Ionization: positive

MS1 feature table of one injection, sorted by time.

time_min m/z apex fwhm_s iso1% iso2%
16.20 182.964 3.2e1 7 - -
16.21 618.598 8.1e1 16 - -
16.21 336.325 8.0e1 6 - -
16.21 588.544 5.8e1 5 - -
16.21 605.584 4.5e1 15 - -
16.21 702.683 3.0e1 3 - -
16.21 663.663 2.6e1 6 - -
16.21 587.531 2.5e1 5 - -
16.21 668.615 2.4e1 7 - -
16.22 526.538 5.5e1 7 - -
16.22 644.613 4.6e1 4 - -
16.22 555.560 3.8e1 4 - -
16.22 558.509 3.0e1 9 - -
16.23 608.616 8.3e1 9 - -
16.23 554.571 8.2e1 7 - -
16.23 623.626 4.1e1 6 - -
16.23 603.582 2.8e1 5 - -
16.23 533.492 2.1e1 5 - -
16.23 627.597 1.9e1 5 - -
16.24 522.506 6.2e1 12 - -
16.24 560.521 5.7e1 11 - -
16.24 593.581 5.3e1 5 - -
16.24 579.569 5.1e1 15 - -
16.24 674.652 4.0e1 10 - -
16.24 514.531 2.0e1 10 - -
16.24 546.503 4.5e1 7 - -
16.24 569.583 3.7e1 5 - -
16.24 407.340 2.6e1 4 - -
16.24 537.878 2.4e1 4 - -
16.25 577.557 4.3e1 7 - -
16.25 670.641 3.4e1 3 - -
16.25 617.593 3.1e1 5 - -
16.25 484.481 2.9e1 6 - -
16.25 686.657 2.9e1 10 - -
16.26 604.585 8.8e1 19 - -
16.26 338.341 2.7e1 4 - -
16.26 657.615 2.3e1 5 - -
16.27 146.982 4.9e1 51 - -
16.27 549.520 3.9e1 6 - -
16.27 563.537 3.8e1 9 - -
16.27 661.648 3.2e1 5 - -
16.27 651.655 3.0e1 8 - -
16.27 504.463 2.2e1 3 - -
16.27 612.649 2.1e1 4 - -
16.27 643.610 2.0e1 5 - -
16.28 636.162 8.0e1 4 - -
16.28 636.637 6.5e1 2 52 -
16.28 534.507 5.7e1 9 - -
16.28 496.492 5.1e1 15 - -
16.28 572.524 4.4e1 13 - -
16.28 642.596 3.4e1 14 - -
16.28 555.571 3.1e1 12 - -
16.28 482.463 3.0e1 7 - -
16.29 649.130 9.2e1 3 47 -
16.29 576.551 8.6e1 14 - -
16.29 510.493 5.5e1 4 - -
16.29 637.168 5.5e1 3 - -
16.29 512.524 4.2e1 6 - -
16.29 537.520 3.7e1 6 - -
16.29 690.694 3.5e1 10 - -
16.29 362.924 3.1e1 5 - -
16.29 684.636 2.6e1 8 - -
16.29 182.970 2.4e1 5 - -
16.29 718.725 2.4e1 5 - -
16.30 632.615 7.3e1 41 - -
16.30 624.640 5.8e1 6 41 -
16.30 540.554 5.8e1 12 - -
16.30 518.340 3.2e1 4 - -
16.30 631.607 2.9e1 5 - -
16.30 588.551 5.6e1 15 - -
16.30 526.536 5.3e1 5 - -
16.30 597.610 3.6e1 11 - -
16.30 647.625 3.5e1 7 - -
16.30 480.452 2.9e1 6 - -
16.30 601.566 2.4e1 4 - -
16.31 676.678 4.8e1 5 55 -
16.31 619.610 4.1e1 6 - -
16.31 672.639 3.8e1 7 - -
16.31 635.633 2.9e1 5 - -
16.31 523.504 2.6e1 5 - -
16.32 144.984 9.3e1 32 - -
16.32 608.608 8.2e1 10 - -
16.32 638.652 6.1e1 5 - -
16.32 644.615 4.8e1 8 - -
16.32 628.582 4.8e1 16 - -
16.32 674.672 4.5e1 8 - -
16.32 563.547 3.9e1 6 - -
16.32 487.373 2.5e1 5 - -
16.32 341.270 2.0e1 4 - -
16.33 548.525 6.7e1 10 - -
16.33 554.564 6.6e1 5 - -
16.33 660.653 4.8e1 8 - -
16.33 716.704 2.2e1 10 - -
16.34 157.086 6.6e1 9 - -
16.34 630.605 5.8e1 8 - -
16.34 621.620 5.0e1 10 - -
16.34 600.565 4.6e1 4 - -
16.34 678.688 4.2e1 9 - -
16.34 591.561 4.1e1 6 - -
16.34 682.641 3.1e1 6 - -
16.34 544.487 2.4e1 5 - -
16.35 564.555 9.1e1 7 - -
16.35 496.487 4.4e1 4 - -
16.35 659.626 3.3e1 5 - -
16.35 673.672 2.2e1 5 - -
16.35 226.951 8.1e1 6 - -
16.35 646.636 6.8e1 9 - -
16.35 574.538 5.5e1 7 - -
16.35 591.572 5.1e1 13 - -
16.35 609.607 4.4e1 4 - -
16.35 139.993 4.3e1 5 - -
16.35 506.475 3.2e1 5 - -
16.35 474.315 3.0e1 2 - -
16.35 665.674 2.4e1 3 - -
16.35 129.987 2.4e1 6 - -
16.35 629.579 2.3e1 3 - -
16.36 610.625 6.0e1 24 - -
16.36 609.618 4.1e1 4 - -
16.36 577.547 3.8e1 5 - -
16.36 482.478 2.4e1 4 - -
16.36 494.464 2.4e1 3 - -
16.37 582.599 8.3e1 14 - -
16.37 617.581 3.7e1 5 - -
16.37 656.630 3.4e1 5 - -
16.37 698.683 2.9e1 9 - -
16.37 498.498 2.8e1 3 - -
16.38 620.612 8.7e1 17 - -
16.38 593.584 5.3e1 10 - -
16.38 139.988 3.5e1 7 - -
16.38 685.442 2.6e1 4 - -
16.38 692.720 2.5e1 4 - -
16.38 598.537 2.2e1 4 - -
16.39 157.083 6.5e1 14 - -
16.39 581.588 6.0e1 14 - -
16.39 633.623 3.9e1 11 - -
16.39 670.629 3.4e1 8 - -
16.39 539.532 3.2e1 9 - -
16.40 636.636 6.5e1 6 - -
16.40 508.487 5.4e1 18 - -
16.40 522.501 5.3e1 7 - -
16.40 595.590 4.5e1 6 - -
16.40 649.641 3.3e1 3 - -
16.40 498.903 3.0e1 12 - -
16.40 452.302 2.5e1 3 - -
16.40 679.668 2.2e1 4 - -
16.40 575.415 2.0e1 3 - -
16.40 511.512 2.0e1 3 - -
16.41 578.564 8.6e1 5 - -
16.41 184.987 3.8e1 7 - -
16.41 568.576 8.8e1 7 - -
16.41 548.518 5.9e1 5 - -
16.41 567.570 4.5e1 12 - -
16.41 664.677 4.3e1 6 - -
16.41 642.602 4.1e1 6 - -
16.41 443.336 3.2e1 9 - -
16.41 518.469 2.8e1 6 - -
16.41 129.992 2.2e1 6 - -
16.41 500.521 2.1e1 6 - -
16.42 526.537 5.0e1 3 - -
16.42 528.557 2.7e1 5 - -
16.42 684.646 2.7e1 4 - -
16.42 338.347 2.7e1 10 - -
16.42 482.464 2.7e1 4 - -
16.42 690.710 2.4e1 5 - -
16.43 157.087 5.9e1 4 - -
16.43 565.558 4.3e1 10 - -
16.43 136.023 2.1e1 3 - -
16.43 487.358 2.0e1 3 - -
16.43 141.001 2.0e1 4 - -
16.44 538.530 7.6e1 12 - -
16.44 602.574 6.5e1 5 - -
16.44 553.554 3.8e1 8 - -
16.44 498.505 3.4e1 3 - -
16.44 570.599 3.1e1 5 - -
16.44 544.481 1.9e1 5 - -
16.45 793.565 7.3e1 5 - -
16.45 562.542 6.7e1 12 - -
16.45 660.645 5.4e1 10 - -
16.45 675.657 3.0e1 11 - -
16.45 537.540 2.4e1 6 - -
16.45 700.668 2.3e1 5 - -
16.46 590.568 8.0e1 24 - -
16.46 634.622 6.4e1 8 55 -
16.46 546.501 4.3e1 4 - -
16.46 532.484 3.4e1 5 - -
16.46 649.661 3.2e1 4 - -
16.46 575.410 2.1e1 6 - -
16.46 621.626 3.8e1 4 - -
16.46 498.896 2.9e1 7 - -
16.46 566.884 2.8e1 8 - -
16.46 661.635 2.7e1 6 - -
16.47 608.617 7.4e1 5 60 -
16.47 624.640 5.4e1 7 - -
16.47 581.582 4.5e1 10 - -
16.47 628.588 3.9e1 5 - -
16.47 496.485 3.6e1 3 - -
16.47 794.571 3.0e1 5 - -
16.47 313.239 2.0e1 12 - -
16.48 749.549 5.3e1 5 - -
16.48 579.558 3.5e1 4 - -
